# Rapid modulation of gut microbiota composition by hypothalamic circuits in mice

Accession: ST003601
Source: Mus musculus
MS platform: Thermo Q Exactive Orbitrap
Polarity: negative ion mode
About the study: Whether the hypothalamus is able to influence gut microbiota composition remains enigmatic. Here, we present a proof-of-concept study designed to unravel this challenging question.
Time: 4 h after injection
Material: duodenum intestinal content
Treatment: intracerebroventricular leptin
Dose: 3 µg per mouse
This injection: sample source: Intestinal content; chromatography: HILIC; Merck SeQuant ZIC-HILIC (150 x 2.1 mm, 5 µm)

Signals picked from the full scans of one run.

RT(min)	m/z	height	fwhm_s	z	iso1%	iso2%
8.58	403.2013	1.1e5	26	-	-	-
8.58	196.0552	9.1e4	42	-	-	-
8.58	433.2124	8.4e4	13	-	-	-
8.58	121.0308	7.8e4	45	-	-	-
8.58	132.0137	7.7e4	13	-	-	-
8.58	91.0157	7.6e4	26	-	-	-
8.58	84.0096	7.2e4	36	-	-	-
8.58	239.0775	7.0e4	16	-	-	-
8.58	488.2530	5.4e4	22	-	-	-
8.58	126.0210	5.2e4	45	-	-	-
8.58	177.0417	2.8e4	26	-	-	-
8.63	254.0154	6.5e5	10	-	-	-
8.63	242.0521	4.6e5	16	-	-	-
8.63	322.1539	4.3e5	13	-	-	-
8.63	71.0139	4.0e5	42	-	-	-
8.63	400.1645	3.9e5	10	-	-	-
8.63	82.9546	2.3e5	16	-	-	-
8.63	190.9293	2.2e5	26	-	-	-
8.63	442.2673	1.9e5	19	-	-	-
8.63	407.2064	1.8e5	13	-	-	-
8.63	83.0256	1.2e5	36	-	-	-
8.63	482.2982	1.2e5	16	-	-	-
8.63	90.9938	1.0e5	55	-	-	-
8.63	447.2270	6.9e4	16	-	-	-
8.63	183.0007	6.9e4	16	-	-	-
8.63	139.0048	5.8e4	22	-	-	-
8.63	144.9930	5.8e4	26	-	-	-
8.68	468.2826	6.6e5	16	1	24	-
8.68	224.0240	5.0e5	13	-	-	-
8.68	296.6171	4.2e5	16	-	-	-
8.68	391.1985	2.4e5	10	-	-	-
8.68	135.9722	1.9e5	39	-	-	-
8.68	451.2330	1.8e5	13	-	-	-
8.68	66.0097	1.6e5	42	-	-	-
8.68	513.3032	1.5e5	13	-	-	-
8.68	496.2729	1.4e5	16	-	-	-
8.68	80.9656	1.3e5	23	-	-	-
8.68	232.9316	1.1e5	13	-	-	-
8.68	824.3807	1.1e5	13	-	-	-
8.68	73.9707	6.8e4	39	-	-	-
8.68	173.0576	5.7e4	19	-	-	-
8.68	502.2676	5.2e4	19	-	-	-
8.68	138.0320	4.9e4	16	-	-	-
8.68	118.9053	4.7e4	13	-	-	-
8.74	288.6194	8.0e5	16	2	24	-
8.74	352.1648	6.7e5	10	-	-	-
8.74	237.1015	5.5e5	13	-	-	-
8.74	368.1772	4.2e5	13	-	-	-
8.74	354.1260	3.0e5	10	-	-	-
8.74	354.1615	2.5e5	10	-	-	-
8.74	298.1771	2.3e5	23	-	-	-
8.74	443.2513	2.1e5	20	-	-	-
8.74	578.2467	1.4e5	13	-	-	-
8.74	585.3255	6.9e4	26	-	-	-
8.74	84.9912	3.7e4	29	-	-	-
8.79	343.1990	4.0e5	16	-	-	-
8.79	233.0968	3.1e5	20	-	-	-
8.79	91.0275	2.7e5	42	-	-	-
8.79	124.0165	1.8e5	10	-	-	-
8.79	435.2258	6.9e4	16	-	-	-
8.85	358.1986	7.2e5	20	-	-	-
8.85	393.1908	6.3e5	13	1	16	28
8.85	68.9958	4.8e5	39	-	-	-
8.85	498.2921	2.8e5	29	1	23	-
8.85	401.1870	2.2e5	10	-	-	-
8.85	244.1192	1.9e5	16	-	-	-
8.85	472.2779	1.9e5	16	-	-	-
8.85	413.2406	1.6e5	23	-	-	-
8.85	508.2541	1.5e5	16	-	-	-
8.85	304.1338	1.3e5	13	-	-	-
8.85	375.1711	1.0e5	20	-	-	-
8.85	328.1883	7.7e4	29	-	-	-
8.85	196.0413	6.2e4	29	-	-	-
8.85	528.3029	5.1e4	23	-	-	-
8.85	90.9850	5.0e4	42	-	-	-
8.90	181.0727	6.8e5	10	-	-	-
8.90	415.2201	6.7e5	13	-	-	-
8.90	228.0108	6.1e5	36	-	-	-
8.90	266.0880	5.8e5	13	-	-	-
8.90	423.2018	5.6e5	23	1	19	30
8.90	387.2250	5.0e5	23	-	-	-
8.90	132.9931	4.1e5	48	-	-	-
8.90	145.0154	4.0e5	45	-	-	-
8.90	425.1634	3.3e5	13	-	-	-
8.90	211.0021	3.0e5	26	-	-	-
8.90	389.1866	2.8e5	10	-	-	-
8.90	174.0467	2.4e5	13	-	-	-
8.90	602.3020	2.3e5	13	-	-	-
8.90	230.0074	2.0e5	36	-	-	-
8.90	453.2122	2.0e5	13	-	-	-
8.90	429.2355	1.8e5	23	1	29	-
8.90	176.0438	1.5e5	13	-	-	-
8.90	394.1756	1.2e5	13	-	-	-
8.90	455.1735	1.0e5	26	-	-	-
8.90	390.1707	9.2e4	16	-	-	-
8.90	465.2123	9.1e4	20	-	-	-
8.90	125.9301	6.6e4	64	-	-	-
8.90	161.0104	6.5e4	29	-	-	-
8.90	121.0056	6.2e4	32	-	-	-
8.90	94.0054	4.9e4	39	-	-	-
8.95	344.1831	7.3e5	16	-	-	-
8.95	272.1614	5.7e5	23	-	-	-
8.95	267.1115	5.7e5	13	-	-	-
8.95	557.3029	5.6e5	13	-	-	-
8.95	308.1383	5.4e5	23	-	-	-
8.95	245.0071	1.9e5	26	-	-	-
8.95	210.9839	1.8e5	45	-	-	-
8.95	473.2618	9.8e4	20	-	-	-
8.95	162.8323	9.5e4	39	-	-	-
8.95	273.0201	8.8e4	35	-	-	-
8.95	156.0032	7.7e4	33	-	-	-
8.95	90.9952	6.3e4	45	-	-	-
9.01	634.3222	8.1e5	10	-	-	-
9.01	467.2276	3.4e5	23	-	-	-
9.01	431.2514	2.7e5	23	-	-	-
9.01	458.2621	1.2e5	26	-	-	-
9.01	469.2251	9.5e4	13	-	-	-
9.06	348.1602	5.4e5	10	-	-	-
9.06	384.1370	4.9e5	13	1	14	-
9.06	284.0906	4.0e5	19	-	-	-
9.06	428.2517	3.3e5	13	-	-	-
9.06	464.2283	2.1e5	23	1	33	-
9.06	552.2842	1.4e5	20	-	-	-
9.06	91.9909	1.1e5	39	-	-	-
9.06	381.1727	9.8e4	26	-	-	-
9.06	226.0129	5.3e4	36	-	-	-
9.12	528.2857	8.6e5	13	-	-	-
9.12	514.2839	8.3e5	16	1	31	-
9.12	248.1140	4.7e5	16	-	-	-
9.12	288.9751	4.1e5	16	-	-	-
9.12	80.9727	4.0e5	32	-	-	-
9.12	217.1197	3.5e5	16	-	-	-
9.12	301.0962	2.4e5	13	-	-	-
9.12	484.2773	2.3e5	10	-	-	-
9.12	381.2147	1.9e5	26	-	-	-
9.12	91.0283	1.9e5	32	-	-	-
9.12	286.0878	1.7e5	16	-	-	-
9.12	310.1353	1.6e5	23	-	-	-
9.12	512.2685	9.9e4	52	-	-	-
9.12	116.0730	9.8e4	13	-	-	-
9.12	494.2384	9.5e4	19	-	-	-
9.12	340.1460	9.2e4	13	-	-	-
9.12	194.0301	7.1e4	45	-	-	-
9.17	186.0183	8.1e5	13	-	-	-
9.17	190.0351	4.4e5	16	-	-	-
9.17	277.0509	4.2e5	19	-	-	-
9.17	154.0588	4.0e5	13	-	-	-
9.17	141.9249	5.2e4	29	-	-	-
9.23	80.9775	3.7e5	35	-	-	-
9.23	164.8401	2.6e5	19	-	-	-
9.23	92.9287	1.8e5	35	-	-	-
9.23	407.9893	1.6e5	13	-	-	-
9.23	80.9944	1.4e5	35	-	-	-
9.23	94.9259	1.3e5	42	-	-	-
9.23	173.0942	7.0e4	19	-	-	-
9.23	157.0379	5.2e4	19	-	-	-
9.28	146.0834	6.7e5	10	-	-	-
9.28	250.9764	5.2e5	19	-	-	-
9.28	217.0195	2.8e5	13	-	-	-
9.28	409.9855	2.1e5	13	-	-	-
9.28	466.9838	1.9e5	13	-	-	-
9.28	355.9834	1.5e5	13	-	-	-
9.28	293.0100	1.4e5	13	-	-	-
9.28	357.9820	9.1e4	13	-	-	-
9.33	248.9795	7.8e5	16	-	-	-
9.33	301.9826	6.5e5	16	-	-	-
9.33	462.9888	5.9e5	13	-	-	-
9.33	106.9239	5.2e5	19	-	-	-
9.33	464.9863	5.1e5	13	-	-	-
9.33	246.9824	4.9e5	16	-	-	-
9.33	515.9913	2.8e5	13	-	-	-
9.33	305.9765	2.8e5	23	-	-	-
9.33	517.9885	2.5e5	13	-	-	-
9.33	252.9737	1.9e5	13	-	-	-
9.33	187.0201	1.9e5	42	-	-	-
9.33	110.9182	1.7e5	23	-	-	-
9.33	458.9953	1.5e5	13	-	-	-
9.33	166.0650	1.3e5	13	-	-	-
9.33	389.2465	1.1e5	45	-	-	-
9.33	164.0132	8.4e4	22	-	-	-
9.33	155.8669	8.2e4	23	-	-	-
9.39	80.9657	8.2e5	13	-	-	-
9.39	185.0230	5.8e5	42	-	-	-
9.39	197.0230	2.0e5	29	-	-	-
9.39	134.8960	1.7e5	45	-	-	-
9.39	84.9766	1.4e5	26	-	-	-
9.39	153.8698	1.3e5	19	-	-	-
9.39	80.9952	1.1e5	39	-	-	-
9.39	209.0616	9.0e4	22	-	-	-
9.39	136.8929	6.6e4	36	-	-	-
9.44	223.0861	6.9e5	16	-	-	-
9.44	165.0349	5.4e5	10	-	-	-
9.44	201.8028	5.2e5	29	-	-	-
9.44	71.0139	4.9e5	19	-	-	-
9.44	193.8162	3.0e5	26	-	-	-
9.44	160.8359	2.7e5	16	-	-	-
9.44	200.9554	1.9e5	42	-	-	-
9.44	168.9822	1.8e5	19	-	-	-
9.44	225.0830	1.7e5	16	-	-	-
9.44	205.8403	1.3e5	35	-	-	-
9.44	207.8374	1.2e5	45	-	-	-
9.44	125.8739	8.0e4	35	-	-	-
9.44	202.9526	6.3e4	45	-	-	-
9.49	161.8436	9.0e5	16	-	-	-
9.49	289.0693	9.0e5	16	-	-	-
9.49	132.8691	8.4e5	115	-	-	-
9.49	409.1861	6.5e5	13	1	24	-
9.49	221.9033	6.3e5	26	-	-	-
9.49	259.8160	5.9e5	16	-	-	-
9.49	245.9843	5.4e5	13	-	-	-
9.49	272.0620	5.4e5	13	-	-	-
9.49	257.0699	3.6e5	16	-	-	-
9.49	294.0860	3.2e5	13	-	-	-
9.49	208.9865	3.0e5	61	-	-	-
9.49	176.0291	2.8e5	23	-	-	-
9.49	191.0205	2.7e5	36	-	-	-
9.49	295.1066	2.7e5	13	-	-	-
9.49	291.0665	2.7e5	13	-	-	-
9.49	136.8644	2.5e5	73	-	-	-
9.49	223.9005	2.3e5	26	-	-	-
9.49	423.2018	2.2e5	13	-	-	-
9.49	166.9947	2.0e5	86	-	-	-
9.49	444.2467	1.8e5	19	-	-	-
9.49	145.0518	1.7e5	83	-	-	-
9.49	135.9722	1.6e5	67	-	-	-
9.49	458.2618	1.4e5	19	-	-	-
9.49	256.8219	1.3e5	26	-	-	-
9.49	133.0224	1.1e5	67	-	-	-
9.49	253.8268	1.0e5	19	-	-	-
9.49	212.9992	1.0e5	65	-	-	-
9.49	84.0096	6.9e4	76	-	-	-
9.49	121.0056	6.5e4	51	-	-	-
9.49	156.0038	6.5e4	32	-	-	-
9.49	348.1590	6.3e4	13	-	-	-
9.49	138.8613	5.8e4	19	-	-	-
9.55	330.1671	7.8e5	29	1	20	-
9.55	146.0835	4.5e5	16	-	-	-
9.55	83.0256	1.9e5	76	-	-	-
9.55	415.2199	1.8e5	19	-	-	-
9.55	177.9139	1.0e5	19	-	-	-
9.55	72.9932	9.5e4	32	-	-	-
9.55	144.0314	9.0e4	42	-	-	-
9.55	142.9830	8.1e4	70	-	-	-
9.55	162.9835	7.0e4	73	-	-	-
9.55	177.0302	6.9e4	26	-	-	-
9.55	541.2973	6.8e4	19	-	-	-
9.55	194.1040	6.7e4	29	-	-	-
9.55	399.2249	6.6e4	55	-	-	-
9.55	134.0009	6.6e4	54	-	-	-
9.55	82.9466	6.4e4	48	-	-	-
9.55	144.9930	6.2e4	32	-	-	-
9.55	127.0049	5.3e4	45	-	-	-
9.60	128.9343	8.0e5	70	-	-	-
9.60	82.9546	7.9e5	35	-	-	-
9.60	140.9873	7.5e5	19	-	-	-
9.60	192.0345	7.5e5	23	-	-	-
9.60	130.9585	6.5e5	23	-	-	-
9.60	338.1490	4.5e5	16	-	-	-
9.60	68.9958	4.5e5	19	-	-	-
9.60	145.0154	3.5e5	67	-	-	-
9.60	320.1289	2.6e5	16	-	-	-
9.60	170.8719	2.4e5	16	-	-	-
9.60	512.2691	2.3e5	19	-	-	-
9.60	84.9518	2.3e5	39	-	-	-
9.60	228.0107	2.3e5	26	-	-	-
9.60	401.2046	2.2e5	13	-	-	-
9.60	414.2360	2.1e5	13	-	-	-
9.60	248.9218	1.9e5	26	-	-	-
9.60	177.0349	1.9e5	16	-	-	-
9.60	355.1989	1.5e5	16	-	-	-
9.60	340.1461	1.4e5	16	-	-	-
9.60	496.1980	1.4e5	23	-	-	-
9.60	102.9578	1.4e5	16	-	-	-
9.60	494.2372	1.3e5	13	-	-	-
9.60	450.2116	1.3e5	16	-	-	-
9.60	336.1564	1.3e5	26	-	-	-
9.60	460.2212	1.2e5	10	-	-	-
9.60	480.2229	1.2e5	16	-	-	-
9.60	498.2912	1.1e5	13	-	-	-
9.60	96.0099	1.0e5	70	-	-	-
9.60	92.9755	8.7e4	141	-	-	-
9.60	178.9783	6.9e4	70	-	-	-
9.60	118.9054	6.9e4	29	-	-	-
9.60	284.1614	6.9e4	13	-	-	-
9.60	375.2755	5.8e4	35	-	-	-
9.60	139.0049	5.6e4	32	-	-	-
9.60	84.9912	5.4e4	38	-	-	-
9.65	385.2095	6.9e5	16	-	-	-
9.65	642.3484	5.5e5	13	-	-	-
9.65	254.0153	5.1e5	23	-	-	-
9.65	403.2199	5.0e5	10	-	-	-
9.65	290.1178	4.0e5	13	-	-	-
9.65	316.1516	3.5e5	16	-	-	-
9.65	439.1964	3.2e5	13	-	-	-
9.65	133.0104	3.0e5	60	-	-	-
9.65	459.2458	2.7e5	29	-	-	-
9.65	344.1831	2.4e5	16	-	-	-
9.65	393.1909	1.5e5	16	-	-	-
9.65	453.2124	1.4e5	26	-	-	-
9.65	130.9312	1.2e5	73	-	-	-
9.65	326.1303	8.5e4	57	-	-	-
9.65	73.9708	8.3e4	70	-	-	-
9.65	238.0207	7.9e4	60	-	-	-
9.65	303.1755	7.2e4	48	-	-	-
9.65	100.0048	5.9e4	57	-	-	-
9.71	334.1443	4.3e5	13	-	-	-
9.71	280.1068	2.9e5	13	-	-	-
9.71	314.1720	2.7e5	13	-	-	-
9.71	357.2144	2.3e5	19	-	-	-
9.71	470.2616	2.3e5	16	-	-	-
9.71	294.1229	2.2e5	19	-	-	-
9.71	169.0517	2.1e5	36	-	-	-
9.71	488.2727	1.7e5	23	-	-	-
9.71	159.8798	1.0e5	19	-	-	-
9.71	350.1490	8.3e4	26	-	-	-
9.71	296.1197	7.4e4	13	-	-	-
9.71	516.2661	4.2e4	23	-	-	-
9.76	71.0139	8.1e5	19	-	-	-
9.76	189.8589	7.5e5	23	-	-	-
9.76	219.0813	5.0e5	23	-	-	-
9.76	86.0001	4.4e5	76	-	-	-
9.76	253.0960	4.3e5	13	-	-	-
9.76	545.2930	4.2e5	13	-	-	-
9.76	287.0803	2.5e5	32	-	-	-
9.76	277.1191	1.5e5	29	-	-	-
9.76	162.8481	1.4e5	19	-	-	-
9.76	219.8458	1.1e5	29	-	-	-
9.76	368.1597	1.0e5	29	-	-	-
9.76	463.1869	8.9e4	13	-	-	-
9.76	456.2463	6.3e4	45	-	-	-
9.82	278.1144	5.6e5	13	-	-	-
9.82	292.1299	1.5e5	26	-	-	-
9.82	341.1834	1.1e5	26	-	-	-
9.82	474.2562	8.1e4	32	-	-	-
9.87	131.0362	8.4e5	16	1	7	-
9.87	87.0094	7.1e5	19	-	-	-
9.87	215.0444	4.6e5	13	-	-	-
9.87	217.0379	4.1e5	16	-	-	-
9.87	80.9656	3.2e5	16	-	-	-
9.87	269.0874	2.9e5	13	-	-	-
9.87	85.0300	2.8e5	16	-	-	-
9.87	397.1829	2.5e5	10	-	-	-
9.87	263.0174	2.2e5	16	-	-	-
9.87	293.0484	1.6e5	16	-	-	-
9.87	445.2306	1.5e5	13	-	-	-
9.87	125.0257	1.3e5	16	-	-	-
9.87	387.1885	1.2e5	19	-	-	-
9.87	285.0827	1.2e5	16	-	-	-
9.87	91.9908	1.1e5	19	-	-	-
9.87	260.1330	7.8e4	19	-	-	-
9.87	313.0776	7.7e4	16	-	-	-
9.87	193.9972	7.1e4	13	-	-	-
9.92	226.0724	7.5e5	9	-	-	-
9.92	260.1036	5.9e5	10	-	-	-
9.92	216.0437	4.6e5	9	-	-	-
9.92	529.2618	4.4e5	13	-	-	-
9.92	332.1827	3.3e5	19	-	-	-
9.92	370.1572	2.9e5	10	-	-	-
9.92	248.0541	2.1e5	13	-	-	-
9.92	486.2567	8.7e4	48	-	-	-
9.92	112.9888	8.0e4	80	-	-	-
9.98	297.1457	9.0e5	9	-	-	-
9.98	329.1832	6.5e5	13	-	-	-
9.98	302.1721	4.9e5	28	-	-	-
9.98	365.1595	3.8e5	13	-	-	-
9.98	316.1515	3.7e5	13	-	-	-
9.98	386.2044	3.3e5	13	-	-	-
9.98	359.1938	2.9e5	38	-	-	-
9.98	531.2772	2.5e5	9	-	-	-
9.98	401.2044	2.5e5	19	-	-	-
9.98	391.1658	2.0e5	13	-	-	-
9.98	412.2203	1.7e5	19	-	-	-
9.98	358.1177	1.2e5	29	-	-	-
9.98	427.1428	1.1e5	38	-	-	-
9.98	206.1041	9.7e4	13	-	-	-
9.98	370.0817	6.2e4	41	-	-	-
10.03	140.9874	8.5e5	54	-	-	-
10.03	154.0466	6.5e5	9	-	-	-
10.03	90.9808	2.9e5	16	-	-	-
10.03	190.9294	2.4e5	54	-	-	-
10.03	273.0201	2.4e5	54	-	-	-
10.03	146.9398	1.1e5	45	-	-	-
10.03	300.1566	1.1e5	16	-	-	-
10.03	302.1180	8.4e4	16	-	-	-
10.08	134.8664	4.4e5	115	-	-	-
10.08	338.1489	3.5e5	16	-	-	-
10.08	201.8027	2.5e5	9	-	-	-
10.08	249.0914	2.4e5	9	-	-	-
10.08	193.8163	1.5e5	9	-	-	-
10.08	360.1780	1.2e5	19	-	-	-
10.08	460.2408	1.0e5	13	-	-	-
10.08	340.1461	9.7e4	16	-	-	-
10.08	129.9376	6.7e4	51	-	-	-
10.08	253.8268	5.5e4	22	-	-	-
10.13	315.1676	7.5e5	13	-	-	-
10.13	351.1440	5.0e5	13	-	-	-
10.13	395.1705	2.2e5	22	-	-	-
10.13	278.1145	1.9e5	28	-	-	-
10.13	389.2044	1.6e5	16	-	-	-
10.13	155.8753	7.9e4	13	-	-	-
